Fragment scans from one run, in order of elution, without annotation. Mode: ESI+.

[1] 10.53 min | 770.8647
{"mass_to_charge": [104.1096,135.0007,158.9638,178.0282,184.0734,200.9537,201.1702,226.9498,227.9586,270.9790,294.9388,340.0601,362.9271,362.9971,383.8896,412.1665,430.9142,432.0612,465.2174,579.8963,707.7634,768.5814],
 "height": [82,79,193,101,630,169,85,1000,88,93,204,80,588,96,87,82,508,85,82,80,101,148]}

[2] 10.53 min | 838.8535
{"mass_to_charge": [158.9600,174.0753,225.2477,226.9502,228.9485,244.9776,294.9396,360.0230,362.9257,369.2192,381.2971,385.8808,392.8669,430.9106,431.9122,432.9244,434.8954,497.8303,498.9012,499.9017,709.8616,828.7770],
 "height": [230,118,110,660,137,110,154,160,620,156,110,129,135,1000,103,143,110,108,441,114,103,105]}

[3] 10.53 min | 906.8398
{"mass_to_charge": [158.9698,226.9514,256.9635,265.9574,295.9487,362.9258,363.9330,366.4482,400.1227,430.9137,498.9020,500.8811,516.8899,566.8787,566.9179,636.8611,676.8032,708.8121,718.7975,736.2914,750.7640,838.8163],
 "height": [171,591,146,171,183,551,157,129,163,1000,309,177,134,263,306,143,169,166,200,149,131,131]}

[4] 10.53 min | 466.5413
{"mass_to_charge": [123.0413,124.8981,129.9891,135.0076,158.9582,163.1355,191.1369,226.9564,228.9635,242.2802,243.2891,262.9089,264.1592,270.3079,291.1173,295.1516,367.2829,463.3692,464.2864,464.4022],
 "height": [821,612,761,687,537,508,373,671,671,1000,701,836,671,582,880,657,567,612,433,492]}

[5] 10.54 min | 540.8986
{"mass_to_charge": [129.9905,132.9862,135.0021,153.1314,158.9726,160.9619,181.9396,189.0789,200.9525,226.9488,227.9536,243.9414,252.8836,265.9624,266.9807,270.9757,271.9755,336.9369,377.0073,396.8730,480.5194,538.5961],
 "height": [371,147,276,126,170,152,135,155,1000,216,167,129,161,172,144,161,129,132,138,144,141,141]}

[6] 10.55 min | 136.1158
{"mass_to_charge": [91.0613,93.0585,94.0685,104.0672,105.0571,106.0671,107.0688,116.0852,118.0703,119.0690,120.0813,121.0904,121.9160,122.0924,134.0968,136.1124],
 "height": [50,45,95,49,47,268,46,43,50,50,434,1000,49,140,271,296]}

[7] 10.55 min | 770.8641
{"mass_to_charge": [145.9552,158.9622,184.0738,185.0820,226.9505,227.9512,291.2365,294.9473,362.9274,363.9300,403.0385,406.9434,430.9171,440.1493,472.8939,482.3672,498.8955,518.8697,556.8350,624.7758,626.8370,713.0953],
 "height": [86,409,636,111,1000,102,131,348,462,117,102,102,622,93,95,100,95,91,90,93,90,91]}

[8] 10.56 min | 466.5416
{"mass_to_charge": [134.9999,136.0040,137.0597,142.9368,158.9636,175.9422,193.0901,226.9474,235.1238,268.0031,275.1625,291.1380,301.2104,361.1345,399.2240,399.2678,446.4134,451.2325],
 "height": [389,481,389,252,1000,435,244,595,290,489,351,198,221,405,237,244,259,282]}

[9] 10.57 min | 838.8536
{"mass_to_charge": [135.0523,175.1175,184.0781,226.9520,270.9804,279.9712,294.9409,336.9203,354.8851,362.9265,379.9052,421.8816,430.9144,431.9203,437.1998,477.3164,498.9110,499.9104,531.8903,566.8688,634.8753,775.8338],
 "height": [97,113,95,752,97,120,248,89,84,713,89,106,1000,175,91,97,281,117,86,117,89,86]}

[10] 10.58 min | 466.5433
{"mass_to_charge": [123.0419,158.9617,175.9534,178.0185,197.9718,214.2515,226.9395,236.9776,242.2990,249.1580,250.1642,265.9685,296.9130,313.0941,322.8780,329.1086,392.3129,431.7946,463.3929,464.2502,464.5289,466.5372],
 "height": [61,42,54,47,49,67,52,51,56,68,64,42,57,64,65,50,57,64,44,47,51,1000]}

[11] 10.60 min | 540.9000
{"mass_to_charge": [130.9923,135.0044,158.9619,162.9487,197.9723,200.9532,202.9667,204.0697,226.9553,242.9403,265.9713,268.3014,270.9820,300.9085,308.9045,330.8867,362.9468,439.2548,480.8241,482.5407,508.2700,538.6115],
 "height": [147,246,332,133,171,1000,133,159,188,188,185,176,321,156,153,142,130,127,150,127,136,275]}

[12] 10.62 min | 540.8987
{"mass_to_charge": [129.9827,132.9881,135.0043,145.9342,150.1328,158.9630,173.1160,197.9803,200.9538,202.9847,205.1168,208.8907,226.9544,270.9751,270.9988,335.1584,357.1947,362.9233,383.8996,398.1052,430.2826,502.4737],
 "height": [148,161,206,122,141,211,143,133,1000,107,115,109,188,141,120,156,130,109,138,188,169,120]}

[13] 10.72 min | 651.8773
{"mass_to_charge": [107.9688,135.0025,158.9658,226.9518,228.9544,242.9353,265.9735,310.0573,311.9195,321.2120,336.9294,337.1158,378.9650,379.9264,385.1812,424.2699,430.9036,449.2006,450.9570,464.8953,491.8801,649.4509],
 "height": [192,187,271,1000,149,160,149,149,178,152,271,146,146,169,143,149,166,166,157,152,143,213]}

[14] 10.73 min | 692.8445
{"mass_to_charge": [135.0053,200.9523,216.9240,218.9177,226.9496,235.1295,243.9475,283.9932,285.9283,294.9308,309.1574,336.9245,352.8866,479.8956,540.8591,551.9047,557.5011,615.1420,629.8391,641.8628,687.8705,690.5193],
 "height": [166,210,190,176,1000,173,183,166,156,437,183,329,366,156,241,159,197,156,166,166,156,180]}

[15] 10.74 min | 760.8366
{"mass_to_charge": [103.0125,129.9917,216.9229,226.9521,269.0150,271.0918,295.9433,296.9473,352.9003,354.8902,418.9313,420.8870,421.9237,430.9201,432.9242,489.3613,502.8774,530.8580,540.8717,689.2894,757.3365,757.5018],
 "height": [245,252,386,1000,166,210,172,207,324,266,203,279,341,604,179,176,172,190,203,172,193,186]}

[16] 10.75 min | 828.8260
{"mass_to_charge": [98.0937,158.9704,226.9519,299.1496,301.1390,321.2208,353.2635,357.0365,362.9323,404.9294,420.8872,430.9052,434.8767,447.9006,470.8987,481.2026,488.8839,498.9168,540.9032,608.8680,745.8735,768.1036],
 "height": [263,258,1000,263,268,247,283,247,278,242,581,323,283,258,283,242,449,242,278,247,252,247]}

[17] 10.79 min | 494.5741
{"mass_to_charge": [135.0039,158.9644,159.9772,181.9568,216.9213,242.2890,251.1310,273.1703,289.8980,293.1976,294.9483,301.2085,357.1536,381.2918,381.3268,472.1743,477.3518,479.5632,492.2720,492.3338,492.5526,492.7617],
 "height": [662,750,765,647,868,824,838,544,618,780,544,559,691,794,691,1000,765,603,721,647,603,559]}

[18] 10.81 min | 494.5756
{"mass_to_charge": [107.9691,158.9630,200.9515,214.2432,226.2540,226.9520,227.0179,243.9369,270.3261,288.9265,289.9185,295.2562,353.2680,357.1463,381.2959,457.3219,481.7233,488.5482,490.9750,492.2502,492.5584],
 "height": [528,1000,594,189,557,311,321,358,538,292,321,594,358,387,368,245,198,160,189,340,490]}

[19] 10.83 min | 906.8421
{"mass_to_charge": [158.9633,200.9499,226.9547,227.9574,236.9719,242.9246,294.9428,362.9274,363.9236,363.9457,430.9137,431.9265,474.9462,495.5629,498.9019,559.1558,566.1281,566.8987,634.8833,656.8142,702.8564,760.8198],
 "height": [146,127,314,133,111,209,183,405,164,131,1000,267,99,123,534,115,99,179,207,105,212,121]}

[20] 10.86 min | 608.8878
{"mass_to_charge": [129.9900,132.9700,133.9954,135.0021,135.0179,157.1032,158.9749,200.9533,202.9908,203.0135,226.9505,268.9395,270.9748,326.3568,336.9315,337.9411,343.9566,349.2065,378.9254,402.8413,408.8994,451.2987],
 "height": [98,90,104,104,142,91,109,1000,95,95,264,155,313,91,299,128,104,95,95,107,93,97]}

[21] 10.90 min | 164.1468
{"mass_to_charge": [103.9602,105.0446,106.0649,107.0733,117.0550,118.0648,119.0741,120.0840,121.0857,122.0926,132.0797,133.0733,134.0969,135.1057,136.1061,137.1212,146.0922,147.0956,148.1137,149.1176,150.1136,153.0809],
 "height": [91,138,118,100,100,109,109,312,129,118,85,102,779,1000,136,131,129,120,319,209,82,125]}

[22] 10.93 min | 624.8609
{"mass_to_charge": [158.9667,162.0603,200.9504,217.9258,218.9201,226.9519,228.9520,238.9362,265.9425,265.9749,270.9803,289.1153,298.9087,337.2783,340.3424,350.2476,352.8820,353.0279,354.8887,366.9023,478.8654,622.0308],
 "height": [316,160,205,208,280,1000,166,142,160,187,148,226,178,208,154,160,172,157,142,160,142,163]}

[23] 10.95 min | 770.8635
{"mass_to_charge": [158.9627,184.0730,208.9477,226.9516,227.9566,228.9462,251.1121,294.9412,362.9294,364.9330,430.9102,431.9173,441.2447,477.9374,498.8963,562.8256,586.3378,603.8292,634.8658,756.8150,768.5546,768.6373],
 "height": [219,300,78,1000,84,87,91,127,807,84,469,82,102,94,117,81,91,84,81,78,90,81]}

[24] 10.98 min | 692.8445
{"mass_to_charge": [123.1166,158.9618,159.9665,200.9509,215.1257,216.9231,218.9261,226.9552,227.9573,281.1104,289.1484,294.9454,309.1652,336.9300,340.9055,352.9036,375.0246,422.9357,425.1487,494.5795,511.8404,607.3303],
 "height": [201,515,195,208,181,375,222,1000,167,177,177,167,174,345,201,461,177,174,177,188,225,229]}

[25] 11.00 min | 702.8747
{"mass_to_charge": [90.9817,158.9668,158.9914,173.8317,223.0820,226.9529,228.9520,292.9614,294.9384,299.1937,301.2212,307.9557,309.2248,310.9104,362.9264,363.9291,364.9258,384.1948,424.8534,428.2032,430.9107,699.6509],
 "height": [54,218,61,58,62,1000,55,62,212,47,55,51,53,47,394,50,46,56,59,58,175,47]}

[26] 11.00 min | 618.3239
{"mass_to_charge": [150.1225,158.9663,200.9421,226.9527,315.0571,316.0600,333.0694,335.0662,336.9633,358.0781,362.9146,395.1710,503.3976,519.3284,521.2270,522.2256,523.2236,524.2251,535.3645,577.2846,578.2910,579.2678],
 "height": [71,123,79,64,212,168,129,170,64,79,61,61,66,69,1000,249,318,115,78,127,60,109]}

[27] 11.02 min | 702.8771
{"mass_to_charge": [158.9641,226.9511,227.9504,294.9380,362.9232,430.9205],
 "height": [181,1000,99,77,174,67]}

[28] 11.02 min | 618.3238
{"mass_to_charge": [90.9797,200.9522,226.9472,233.0079,254.0565,289.1078,315.0543,316.0577,317.0542,318.0592,333.0668,335.0900,401.9448,437.1819,521.2247,521.4118,522.2292,523.2231,524.2254,529.3169,578.3058,579.2903],
 "height": [74,63,161,72,67,67,336,149,209,197,461,111,74,67,1000,69,634,549,205,65,87,78]}

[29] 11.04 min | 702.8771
{"mass_to_charge": [158.9632,226.9516,227.9569,294.9384,362.9267,363.9220,430.9094],
 "height": [74,1000,53,200,167,40,104]}

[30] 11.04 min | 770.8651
{"mass_to_charge": [158.9578,184.0739,200.9460,226.9543,227.9572,294.9387,295.9407,362.9267,363.9275,407.1204,422.8743,430.9146,431.9132,435.8804,458.9724,494.5573,517.3209,566.8690,580.3098,600.8247,702.8495,767.8091],
 "height": [119,305,70,1000,99,338,82,753,103,70,72,354,97,74,68,107,90,76,81,89,74,84]}

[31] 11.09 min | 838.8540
{"mass_to_charge": [129.9873,158.9637,200.9579,226.9519,294.9435,336.9425,351.0194,362.9270,405.9141,430.9183,431.9239,432.9013,446.8991,472.9051,498.9047,566.8836,566.8910,567.8713,634.8667,702.8816,709.5317,835.5322],
 "height": [104,378,131,757,382,195,116,595,108,1000,361,178,110,120,392,127,125,124,108,114,104,110]}

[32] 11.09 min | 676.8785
{"mass_to_charge": [158.9686,200.9536,217.9436,226.9518,259.2190,267.9750,268.9380,270.9777,294.9434,318.3065,336.9228,337.9332,404.9151,430.9166,447.3410,478.9007,506.2700,514.8950,524.2852,545.3076,556.8093,606.8372],
 "height": [314,1000,119,708,152,144,303,371,135,125,390,154,201,163,173,141,144,135,152,127,154,163]}

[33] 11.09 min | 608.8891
{"mass_to_charge": [135.0051,158.9694,197.9719,200.9519,216.9283,226.9512,235.1340,257.8910,265.9622,268.9696,270.9764,283.2665,310.9219,336.9371,338.8704,362.9386,377.1873,434.8896,436.8756,508.8570,518.3010,605.6415],
 "height": [108,119,82,1000,97,281,75,89,151,75,159,151,108,199,89,75,91,89,77,80,108,78]}

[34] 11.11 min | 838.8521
{"mass_to_charge": [158.9642,184.0733,226.9514,227.9535,294.9381,362.9256,363.0399,364.9352,430.9121,431.9219,432.9078,434.2554,456.9286,498.9001,566.8849,575.1823,587.2826,628.8477,660.7941,817.1272,823.4998,828.8367],
 "height": [124,185,818,135,340,1000,108,91,925,147,93,102,120,599,95,100,98,87,91,106,112,104]}

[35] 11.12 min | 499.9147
{"mass_to_charge": [90.9779,149.1270,158.9655,159.9657,162.9427,225.9388,226.9513,227.9475,229.1690,230.9364,256.9547,269.1157,294.9439,366.9103,496.5836,497.3879,497.5733,498.3115,498.3737],
 "height": [108,100,1000,65,97,106,696,83,53,59,56,64,58,65,83,65,161,72,58]}

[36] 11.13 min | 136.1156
{"mass_to_charge": [93.0738,94.0637,104.0488,106.0661,107.0722,120.0817,121.0888,122.0930,134.0978,136.1127],
 "height": [48,65,47,325,61,422,1000,91,210,178]}

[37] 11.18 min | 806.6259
{"mass_to_charge": [227.9480,239.9296,252.0958,259.9228,265.9535,270.9789,303.0919,336.9441,362.9226,381.0444,381.2892,401.9428,430.9080,466.2180,474.9428,496.3349,530.8185,541.8475,577.4881,634.8887,702.8433,777.8321],
 "height": [440,440,486,505,624,440,422,449,1000,440,477,954,532,459,541,496,468,422,459,422,459,449]}

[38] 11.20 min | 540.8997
{"mass_to_charge": [90.9777,104.9888,106.9493,129.9866,132.9897,135.0038,158.9635,193.0844,198.0129,198.9634,200.9516,203.2616,221.9387,226.9472,242.9386,265.9594,305.1606,310.9378,366.9008,434.8831,463.2538,530.7731],
 "height": [93,91,95,106,110,253,113,91,119,117,1000,80,76,299,128,113,117,89,91,78,106,84]}

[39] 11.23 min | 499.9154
{"mass_to_charge": [90.9814,124.0499,156.1407,158.9652,160.9649,176.9782,220.0983,226.9504,227.9575,228.9485,240.9665,244.9682,248.1337,255.2596,298.0167,322.9478,348.9770,354.0851,357.2942,367.2142,467.3273,497.5695],
 "height": [98,87,56,1000,61,59,64,700,84,50,49,83,73,49,54,56,73,52,64,50,73,101]}

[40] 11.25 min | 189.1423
{"mass_to_charge": [104.0471,106.0645,118.0623,132.0760,134.0970,134.1402,135.8350,145.0866,149.1202,159.0896,160.1146,163.1312,172.1202,173.1050,174.1086,174.1306],
 "height": [140,111,156,156,1000,52,111,134,710,199,358,137,186,153,153,143]}

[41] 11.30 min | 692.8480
{"mass_to_charge": [158.9637,175.0408,200.9514,216.9222,218.9210,226.9514,243.9327,270.9778,294.9370,337.9395,352.8940,353.9193,362.9192,365.2881,367.9097,400.8765,404.9190,419.2767,432.9108,466.8512,490.8405,504.0989],
 "height": [190,176,252,652,224,1000,203,307,317,200,321,210,224,210,183,200,207,217,197,190,186,176]}

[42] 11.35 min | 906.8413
{"mass_to_charge": [158.9644,218.9176,226.9524,294.9008,362.9284,430.8038,430.9154,446.3490,449.1620,469.9288,498.9062,499.2606,499.9190,518.9274,557.8722,566.8955,568.8403,614.7965,702.8932,745.8049,816.5850,838.8471],
 "height": [92,106,503,86,1000,88,752,116,92,109,435,100,141,95,88,225,92,97,88,116,104,99]}

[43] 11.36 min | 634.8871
{"mass_to_charge": [158.9647,226.9527,227.9594,294.9406,362.9252],
 "height": [179,1000,125,44,117]}

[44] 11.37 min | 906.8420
{"mass_to_charge": [135.0087,150.1306,158.9674,226.9483,280.0285,301.2193,327.2348,362.9313,363.9523,404.9151,430.9121,431.9156,432.9172,476.9482,498.9040,499.1050,499.9060,561.7900,566.8948,584.0345,601.1711,624.8446],
 "height": [134,149,149,877,149,157,143,965,251,131,1000,169,187,152,670,169,149,146,469,163,157,181]}

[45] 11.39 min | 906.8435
{"mass_to_charge": [107.9689,158.9652,217.0834,226.9539,228.9526,294.9349,362.9269,398.2280,404.9159,430.9154,431.9256,432.9241,434.8933,437.8658,498.9032,499.9028,566.8893,567.9022,568.8890,584.3262,634.8797,670.7985],
 "height": [113,122,109,490,115,170,556,113,115,1000,193,132,138,136,679,180,338,199,145,141,302,124]}

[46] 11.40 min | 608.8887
{"mass_to_charge": [129.9868,135.0070,158.9688,200.9513,201.9582,202.9552,226.9529,265.9783,268.9595,270.9769,300.9283,310.9356,330.8908,336.9266,378.9130,431.2942,514.8944,531.3900,540.3318,551.3746,576.3820,606.4787],
 "height": [173,203,180,1000,196,281,569,206,150,751,186,167,193,709,167,177,206,167,167,177,170,216]}

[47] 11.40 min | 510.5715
{"mass_to_charge": [123.0441,158.9664,200.9515,221.1161,230.0681,236.9806,239.1238,239.9462,254.2876,254.3205,270.3190,284.2866,321.2778,361.2000,373.1675,381.1707,381.4310,455.7263,492.5514,493.5535,508.5594,510.5641],
 "height": [142,123,99,164,158,137,172,129,174,139,107,123,137,139,118,123,123,153,150,131,493,1000]}

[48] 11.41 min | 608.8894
{"mass_to_charge": [135.0063,158.9633,159.9613,197.9830,200.9524,201.9530,207.1274,226.9482,227.9591,265.9648,268.9324,270.9727,294.9399,353.1949,376.2237,379.9347,412.8379,421.8799,488.8357,541.8900,566.8258,606.3981],
 "height": [182,168,113,81,1000,101,76,308,96,196,143,163,76,94,89,74,77,86,122,82,77,79]}

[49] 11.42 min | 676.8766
{"mass_to_charge": [110.1047,135.0032,159.9738,200.9509,201.9587,202.9914,221.9744,226.9510,265.9665,268.9553,268.9781,270.9749,271.9860,294.9331,299.9200,318.2127,336.9279,362.9052,404.9140,430.9003,495.4714,612.8448],
 "height": [128,119,115,1000,108,128,122,469,246,117,108,434,117,153,168,113,414,146,210,115,113,130]}

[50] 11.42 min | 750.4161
{"mass_to_charge": [158.9636,224.0965,226.9456,227.9471,270.9779,343.0249,343.8990,352.8882,354.9099,358.3638,365.1886,420.8889,477.8538,502.8656,544.8311,709.3763,710.3832,710.4669,711.3741,712.3758,747.4749,747.7360],
 "height": [182,149,344,140,316,140,140,149,146,152,140,140,146,149,146,955,1000,164,769,465,152,170]}

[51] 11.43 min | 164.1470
{"mass_to_charge": [94.0731,106.0663,107.0730,107.0874,108.0790,115.0604,116.0617,117.0737,118.0630,120.0818,121.0891,133.0794,134.0982,135.1058,136.1118,145.0742,148.1123,149.1200],
 "height": [58,54,46,81,77,115,63,64,58,191,149,47,732,1000,76,65,104,127]}

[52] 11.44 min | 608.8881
{"mass_to_charge": [135.0038,150.1297,158.9706,160.9698,197.9684,200.9508,201.9588,226.9512,265.9662,268.9783,270.9802,280.2567,283.2498,294.9401,330.8826,336.9208,364.9379,431.3921,466.8766,477.2279,576.9155,605.4579],
 "height": [353,115,207,124,109,1000,109,209,295,105,282,141,107,111,111,340,111,139,105,111,137,109]}

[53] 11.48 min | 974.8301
{"mass_to_charge": [226.9507,243.9362,270.9803,294.9355,338.9615,362.9261,363.9207,365.0985,378.9009,406.9567,413.0941,430.9124,488.8680,498.8965,526.8394,566.8902,567.8734,582.8740,621.8760,634.8739,635.8875,707.8246],
 "height": [381,181,153,216,150,763,166,162,169,150,159,1000,156,794,169,503,241,162,178,653,272,156]}

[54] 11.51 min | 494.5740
{"mass_to_charge": [158.9653,200.9507,226.9568,242.2861,242.9517,270.3077,277.1076,288.9254,293.1387,353.1096,362.0132,364.0228,367.1583,401.2076,488.2077,489.9726,490.8463,492.1689,492.5177,492.5663],
 "height": [484,420,1000,678,484,646,377,527,581,387,484,495,398,377,387,333,452,581,506,721]}

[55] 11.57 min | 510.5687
{"mass_to_charge": [129.9873,158.9632,226.9517,230.9385,242.2954,254.2795,256.2700,265.9687,268.2976,282.3242,283.3079,289.1529,294.9447,373.1629,382.9683,413.2565,487.3387,492.5451,493.5482,506.0147,508.5765,508.8166],
 "height": [289,324,303,359,317,458,324,317,345,599,303,303,331,373,296,317,338,1000,387,317,894,317]}

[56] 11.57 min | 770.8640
{"mass_to_charge": [129.9917,158.9665,179.0689,184.0767,226.9515,228.9467,294.9375,362.9250,363.9152,364.9401,402.9603,427.2577,430.9107,432.9162,498.8682,498.9104,502.8767,566.8871,634.9023,768.5453],
 "height": [46,77,41,94,1000,50,135,363,51,51,42,41,212,41,41,68,42,64,42,41]}

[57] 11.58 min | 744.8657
{"mass_to_charge": [158.9649,205.0626,226.9517,227.9541,242.9285,270.9759,336.9210,362.9371,401.9362,404.9179,406.9668,430.9088,469.9375,472.9028,474.9354,475.0019,540.1564,540.8937,582.8986,709.3817,710.4117,742.6218],
 "height": [246,170,769,146,167,175,521,158,254,295,155,152,333,1000,260,199,170,231,149,196,152,149]}

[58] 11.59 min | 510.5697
{"mass_to_charge": [103.0105,112.1211,155.0666,158.9643,159.9720,200.9512,254.2961,256.2922,270.3159,282.3151,286.3173,287.3113,335.1656,357.1420,390.2896,492.5535,505.8042,507.2912,508.2599,508.4887,508.5850,510.5636],
 "height": [88,71,78,110,135,86,105,76,68,146,78,71,91,86,74,176,96,68,74,83,530,1000]}

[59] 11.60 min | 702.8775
{"mass_to_charge": [158.9650,226.9532,294.9383,362.9276,363.9351,430.9159],
 "height": [66,1000,111,148,43,82]}

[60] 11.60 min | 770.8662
{"mass_to_charge": [158.9647,184.0745,200.9602,216.9259,226.9527,228.9541,294.9407,295.9409,296.9449,362.9286,363.9322,378.0970,396.9436,413.2494,430.9123,431.0188,432.9257,488.8964,502.8890,543.9017,634.1271,709.5599],
 "height": [315,331,90,66,1000,171,185,78,75,680,62,76,63,63,464,79,63,67,68,78,87,65]}

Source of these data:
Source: Acropora yongei
MS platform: maXis
Preparation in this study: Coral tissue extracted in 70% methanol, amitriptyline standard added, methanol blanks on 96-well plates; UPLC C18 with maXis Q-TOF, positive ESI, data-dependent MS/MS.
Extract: 70% methanol
Method: C18 UPLC, positive ESI, maXis Q-TOF
Material: coral tissue extract
Dataset: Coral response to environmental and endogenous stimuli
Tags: coral, bleaching, growth, ontogeny
